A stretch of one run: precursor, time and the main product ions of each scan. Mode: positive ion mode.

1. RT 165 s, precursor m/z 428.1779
mz,intensity
160.044,100
176.092,62
428.172,33
417.831,18
158.084,15
417.503,14
396.190,13
247.122,13
229.096,11
151.051,11
205.057,9
418.825,9
162.039,9
86.062,8
419.184,8
187.101,8
177.089,8
110.063,8
357.810,8
114.041,7
379.166,7
412.151,7
375.153,7
133.089,7
222.095,7
272.071,7
418.163,7
199.084,7
184.097,7
345.133,7
131.066,7
371.158,6
243.145,6

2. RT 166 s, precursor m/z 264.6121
mz,intensity
91.057,100
160.041,91
176.094,53
140.074,38
174.071,36
217.071,33
158.075,32
116.069,27
194.098,25
177.080,23
140.059,23
159.094,22
120.081,21
126.044,21
200.976,21
116.001,20
112.081,16
128.074,16
148.057,16
203.090,11

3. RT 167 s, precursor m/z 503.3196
mz,intensity
177.114,100
265.162,90
189.081,84
133.081,79
327.092,73
175.096,64
89.061,63
415.275,52
321.190,48
298.106,46
305.948,43
291.101,43
259.021,41
134.092,40
402.859,40
482.048,40
420.888,28
459.271,24
501.315,20
208.971,19

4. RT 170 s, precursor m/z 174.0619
mz,intensity
174.061,100
128.054,77
100.042,44
129.858,6

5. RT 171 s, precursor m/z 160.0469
mz,intensity
160.043,100
114.038,33
117.024,5
141.098,5
115.043,5

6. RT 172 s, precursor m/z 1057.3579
mz,intensity
353.117,100
309.126,30
354.118,14
160.043,9
174.059,7
310.130,6
355.116,6
263.119,4

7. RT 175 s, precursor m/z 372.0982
mz,intensity
192.039,100
177.106,72
160.044,71
291.064,70
309.124,69
174.058,51
210.046,47
273.060,42
193.041,34
178.105,28
310.124,24
146.070,24
232.170,23
117.070,20
175.066,20
263.115,20
116.060,19
176.021,18
272.068,17
339.041,17
120.084,17
329.095,16
169.129,16
329.070,16
253.137,15
159.088,15
227.132,15
292.067,15
311.119,15
207.039,14
352.998,14
148.036,14
259.104,13
287.093,13
275.045,13
186.123,12

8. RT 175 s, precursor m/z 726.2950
mz,intensity
353.115,100
375.097,75
309.127,32
253.133,30
331.105,29
174.061,19
160.046,17
354.119,14
355.112,12
376.097,10
374.175,6
310.128,6
273.051,5
377.098,5
116.076,5
177.100,5
332.105,5
335.115,4

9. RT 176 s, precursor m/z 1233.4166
mz,intensity
353.117,100
309.124,35
354.120,20
705.220,20
706.223,17
160.042,12
355.112,10
707.205,9
310.132,9
174.063,7
263.120,7
177.117,6
1146.084,6
1144.530,6
217.061,6
463.104,6
311.125,6
220.038,5
707.169,4
128.052,4
737.134,4
335.113,4
199.014,4
1095.280,4

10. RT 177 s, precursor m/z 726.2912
mz,intensity
375.099,100
353.113,90
253.130,48
309.121,38
331.107,26
376.087,23
354.123,22
217.064,18
374.168,16
355.117,13
310.110,12
253.100,12
254.135,11
332.109,10
191.099,10
272.080,9
162.034,9
160.033,8
470.122,8
536.099,8
210.044,8
309.164,8
167.069,8
270.022,8
659.177,7
377.104,7
581.167,7
656.208,7
310.138,7
364.073,7
317.098,7
446.061,7
221.049,7
341.078,7
391.063,7
161.044,7

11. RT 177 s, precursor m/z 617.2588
mz,intensity
309.127,100
614.349,32
353.118,22
310.134,18
174.061,12
297.129,12
177.104,11
192.043,10
175.056,10
160.085,9
288.112,9
399.022,9
263.124,9
460.158,9
375.098,8
229.129,8
253.126,8
189.079,8
232.109,8
475.992,8
176.050,7
540.045,7
613.343,7
312.130,7
615.325,7
478.973,7
254.136,7
614.942,7
110.066,7
556.064,6
442.223,6
352.951,6
460.102,6
477.981,6
354.126,6
538.727,5

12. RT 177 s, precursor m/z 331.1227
mz,intensity
287.149,100
313.102,66
160.050,63
229.151,62
160.031,57
253.108,53
174.050,47
255.138,46
191.079,45
313.199,43
174.063,42
155.124,41
236.066,40
241.151,38
149.060,21
114.092,18

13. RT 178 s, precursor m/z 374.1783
mz,intensity
116.072,100
331.100,25
231.130,25
231.005,21
259.117,21
253.125,19
331.122,19
260.131,16
114.046,15
374.173,13
157.036,12
259.082,12
311.181,12
198.959,12
195.074,9
372.215,5

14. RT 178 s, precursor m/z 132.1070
mz,intensity
86.098,100
100.038,98

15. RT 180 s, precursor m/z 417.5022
mz,intensity
160.044,100
263.152,30
91.056,21
204.101,19
246.123,16
186.087,16
140.072,15
221.120,15
417.505,14
335.104,14
371.156,14
217.067,13
220.047,12
320.147,11
161.044,10
264.148,8
177.098,8
229.094,7
114.028,7
254.108,7
217.094,7
122.056,6
205.107,6
335.052,6
162.031,6
203.097,6
407.182,6
218.069,5
338.099,5
264.100,5
353.152,5
220.116,5
245.139,5
292.153,5
111.040,5
112.078,5

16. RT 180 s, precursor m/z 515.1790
mz,intensity
160.046,100
203.082,87
417.835,82
320.118,80
498.159,69
215.063,67
423.518,64
424.499,62
475.208,55
368.157,53
379.152,53
497.171,52
407.205,52
498.194,50
220.042,49
215.102,47
417.496,46
424.183,45
166.096,43
130.054,43
153.002,43
184.095,43
301.094,43
239.112,41
99.047,41
194.062,39
187.098,38
421.205,37
101.065,36
176.100,36
194.087,36
108.009,36
266.097,35
302.103,35
329.100,34
167.087,32

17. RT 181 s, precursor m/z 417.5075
mz,intensity
176.095,100
160.046,94
371.155,81
263.150,68
203.085,58
122.067,57
204.098,57
217.061,52
221.130,51
158.082,48
246.108,40
371.116,40
407.181,38
229.074,36
379.194,34
187.075,34
172.045,31
269.109,31
417.507,30
271.142,27
186.099,27
98.056,25
315.157,24
330.135,24
203.019,23
268.116,23
393.155,23
177.080,23
169.057,22
337.103,22
235.189,22
173.079,21
174.078,21
336.113,20

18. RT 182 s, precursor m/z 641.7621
mz,intensity
626.233,100
625.744,74
263.150,47
626.749,39
438.219,30
221.125,27
186.089,22
217.061,21
246.116,21
546.221,19
176.070,18
421.173,17
597.239,17
204.100,14
335.114,14
546.721,14
264.141,13
158.076,11
206.079,11
439.201,11
627.231,10
160.048,10
555.219,9
637.812,9
245.137,9
336.107,9
248.088,9
144.072,8
148.075,8
379.163,8
390.151,8
592.245,8
159.085,8
187.069,8
172.091,8
277.104,8

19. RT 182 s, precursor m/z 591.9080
mz,intensity
325.119,100
118.087,72
181.059,65
227.068,65
585.897,60
586.233,44
327.127,40
469.126,39
478.123,39
580.556,39
565.172,38
586.891,37
541.219,36
244.015,34
242.077,33
292.054,32
173.052,31
185.094,31
571.226,30
201.053,29
480.121,29
579.877,29
530.715,28
476.168,28
262.070,27
544.199,27
111.071,27
340.174,26
199.075,26
418.116,25
174.066,25
376.105,25
546.705,24
486.145,24
519.247,23
374.163,22

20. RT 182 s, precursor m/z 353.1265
mz,intensity
309.125,100
261.022,92
160.041,25
174.058,23
273.090,19
114.040,19
310.124,18
128.053,13
100.044,12
263.121,11
227.077,11
175.066,11
197.056,11
337.105,10
189.077,10
217.068,10
161.043,10
243.031,10
351.176,9
252.013,9
295.161,9
311.135,9
231.095,8
260.323,8
194.087,8
310.157,8
274.087,8
141.073,8
335.111,8
128.003,7
203.082,7
158.055,7
271.071,7
102.038,7
181.097,7
301.022,7

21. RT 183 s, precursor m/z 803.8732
mz,intensity
375.108,100
472.160,89
795.355,79
232.108,76
519.235,76
118.083,73
454.195,72
267.070,71
717.789,69
231.064,67
283.101,67
289.138,67
376.119,66
384.143,66
375.135,64
358.138,61
714.284,57
357.121,55
716.777,54
745.327,52
714.361,52
239.123,51
175.108,49
454.164,49
455.184,49
88.050,48
509.247,48
271.134,47
170.098,46
616.813,46
173.049,45
260.084,44
329.064,42
198.089,41
626.215,41
750.353,41

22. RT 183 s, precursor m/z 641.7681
mz,intensity
625.731,100
438.198,95
246.120,87
599.234,73
603.262,70
263.143,64
627.603,63
547.212,62
563.258,59
626.737,56
303.140,55
562.228,53
597.218,50
555.243,49
617.276,46
431.222,43
405.159,41
422.167,41
626.215,40
186.091,39
639.402,39
282.133,39
335.099,39
563.175,39
603.998,39
160.038,38
469.241,38
423.064,36
407.188,36
232.111,35
421.170,35
564.192,35
498.175,35
279.102,34
639.669,33
439.214,32

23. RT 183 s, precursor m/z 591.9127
mz,intensity
586.232,100
585.876,74
588.246,50
515.106,49
429.031,42
387.055,36
472.120,34
424.834,33
591.909,33
365.191,33
185.087,32
536.074,32
506.685,31
317.050,31
209.052,29
485.161,29
543.161,28
214.079,27
506.187,27
167.080,27
332.088,27
541.209,27
430.177,26
352.148,26
568.212,26
537.694,25
439.123,24
462.126,24
376.137,24
589.721,23
293.073,23
557.718,23
181.059,22
459.057,19
554.892,19
452.099,19

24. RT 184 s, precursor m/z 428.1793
mz,intensity
160.046,100
263.149,88
176.090,52
186.087,38
428.173,35
245.138,29
217.065,26
335.111,26
246.116,25
417.829,24
114.035,24
406.200,23
351.156,23
221.126,22
220.045,20
355.140,20
250.093,19
179.094,19
396.191,18
229.104,18
261.017,17
285.127,17
99.041,17
116.070,16
212.150,16
421.195,16
322.072,16
92.054,15
248.745,15
264.156,15
161.087,14
290.129,14
334.150,14
162.052,14
228.105,13
132.108,13

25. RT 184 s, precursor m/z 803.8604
mz,intensity
289.153,100
454.196,72
375.113,71
519.226,62
175.114,53
803.850,50
186.095,48
232.129,47
213.102,44
260.077,44
224.066,43
795.318,41
301.116,37
243.150,36
374.167,34
633.233,34
261.102,33
745.810,31
348.137,31
420.144,30
795.855,30
274.098,29
386.218,29
650.806,29
209.084,29
638.241,28
288.076,28
745.312,28
167.115,28
354.186,28
204.088,27
335.992,27
196.117,26
368.937,25
601.280,25
570.046,24

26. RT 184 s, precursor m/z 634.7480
mz,intensity
626.268,100
626.777,95
625.752,90
246.115,50
487.662,47
158.088,47
264.152,46
263.141,46
393.303,43
160.019,42
269.095,39
278.151,38
365.201,37
217.060,36
626.192,36
160.062,36
186.107,34
583.274,32
245.141,32
295.103,31
626.222,31
597.274,30
221.128,29
190.083,26
291.135,25
597.246,25
261.021,24
285.023,23
285.915,23
176.088,22
324.093,22
389.160,22
604.081,22
338.156,22
547.056,22
438.241,21

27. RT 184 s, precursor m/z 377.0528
mz,intensity
377.051,100
340.887,32
241.041,17
303.010,17
214.070,14
253.135,14
335.012,12
324.248,11

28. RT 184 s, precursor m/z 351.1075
mz,intensity
309.131,100
160.044,83
174.061,60
176.074,43
263.120,38
349.197,31
335.098,27
136.032,26
191.088,26
101.062,23
111.032,22
220.039,22
277.095,22
275.162,21
217.061,20
91.054,20
287.081,20
263.148,19
244.096,19
233.106,18
166.087,16
273.074,16
203.060,15
225.068,14
333.272,14
189.064,13
181.093,11
239.119,5

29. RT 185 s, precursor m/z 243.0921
mz,intensity
243.092,100
198.060,31
198.194,21
227.117,18
172.083,18
223.002,18
141.106,16
142.000,13
216.086,12
235.018,12
197.100,11

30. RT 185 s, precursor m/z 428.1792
mz,intensity
263.138,100
158.085,82
160.046,65
86.064,58
176.090,54
204.097,53
217.061,47
320.918,47
161.049,45
237.108,43
85.029,41
186.085,41
246.130,40
349.109,39
335.105,38
390.161,37
355.063,37
379.153,37
114.036,36
87.028,33
274.108,33
426.169,32
235.011,32
357.066,31
426.001,31
297.123,30
92.055,29
182.081,29
352.163,29
132.105,29
231.089,28
330.120,28
339.102,28
408.175,27
245.134,26
421.195,26

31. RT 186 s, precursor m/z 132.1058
mz,intensity
132.106,100
86.098,52
113.963,28
87.104,22
109.033,16

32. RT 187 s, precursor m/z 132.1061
mz,intensity
132.105,100
86.097,50
113.962,17

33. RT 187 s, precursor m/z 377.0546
mz,intensity
132.103,100
331.105,92
193.135,91
325.075,91
328.686,87
208.143,81
188.077,77
315.097,70
232.071,68
209.071,65
279.155,61
358.134,57
243.073,49
308.967,36
228.117,25
235.096,14

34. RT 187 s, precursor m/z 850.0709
mz,intensity
808.001,100
355.062,18
810.003,15
619.397,14
296.139,13
399.023,11
375.194,11
658.565,10
750.100,10
749.094,9
164.961,9
499.069,9
616.017,8
343.031,8
319.933,8
627.069,8
698.364,8
225.117,8
808.990,8
454.082,7
283.973,7
829.068,7
692.332,7
807.711,7
248.911,7
236.893,7
579.539,7
313.127,6
743.789,6
114.056,6
274.973,6
500.060,6
596.296,6
418.176,6
809.065,6
511.983,6

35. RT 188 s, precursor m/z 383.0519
mz,intensity
261.023,100
273.094,71
355.070,48
355.043,45
366.063,30
274.111,29
349.011,28
169.060,26
253.017,26
255.020,25
84.083,25
171.017,25
255.137,24
365.048,24
226.082,23
315.035,23
347.002,22
379.048,22
158.017,22
347.086,21
181.066,20
330.019,20
261.973,20
266.053,20
355.000,19
215.098,19
348.046,19
160.026,18
245.071,17
258.102,17
380.037,17
347.053,16
363.033,16
260.993,15
356.022,15
207.081,15

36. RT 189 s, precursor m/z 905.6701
mz,intensity
355.068,100
261.025,35
377.046,25
356.074,20
377.010,14
357.072,12
551.035,12
551.568,11
430.037,9
765.109,9
273.094,8
393.014,8
394.020,8
563.081,7
550.275,7
262.030,7
355.001,6
551.531,6
431.046,6
309.059,6
377.995,6
476.258,6
746.996,6
256.111,6
429.019,6
710.128,6
649.327,5
356.032,5
379.028,5
197.062,5
376.026,5
575.078,5
747.309,5
373.993,5
458.716,5
219.083,5

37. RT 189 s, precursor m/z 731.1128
mz,intensity
377.045,100
355.060,40
378.053,14
356.063,13
379.046,9
357.059,6
261.028,6
411.015,5
380.051,5
393.015,5
262.026,5

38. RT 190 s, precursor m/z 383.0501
mz,intensity
261.021,100
383.050,65
255.083,54
355.053,50
231.073,43
274.097,40
244.130,36
271.072,32
283.028,32
169.068,28
244.094,28
373.710,27
257.095,27
318.044,26
195.094,26
257.016,25
257.769,25
287.112,24
315.050,24
229.038,24
271.023,23
331.005,22
357.057,22
311.029,21
367.043,21
257.087,21
351.107,20
381.104,20
227.197,19
177.106,19
373.125,18
273.089,18
282.032,18
353.075,18
365.073,18

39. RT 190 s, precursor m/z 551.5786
mz,intensity
355.063,100
261.020,39
393.011,21
377.046,17
356.075,16
429.041,11
411.030,11
444.020,10
331.045,9
231.083,9
363.216,9
287.045,8
329.052,8
357.071,7
153.004,7
154.006,7
273.092,7
229.089,6
366.088,6
433.944,6
228.092,6
235.007,6
263.016,6
394.032,6
459.498,6
299.058,6
333.039,6
379.045,5
285.020,5
365.120,5
358.319,5
255.091,5
309.029,5
410.203,5
365.084,5
508.982,5

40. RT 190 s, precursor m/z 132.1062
mz,intensity
86.098,100
113.968,41

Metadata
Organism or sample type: Homo sapiens
Instrument: maXis
Preparation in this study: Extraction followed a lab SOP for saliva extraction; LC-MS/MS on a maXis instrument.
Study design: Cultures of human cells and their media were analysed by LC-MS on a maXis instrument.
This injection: method: maXis; material: cell culture
Study: Human cell cultures
Accession: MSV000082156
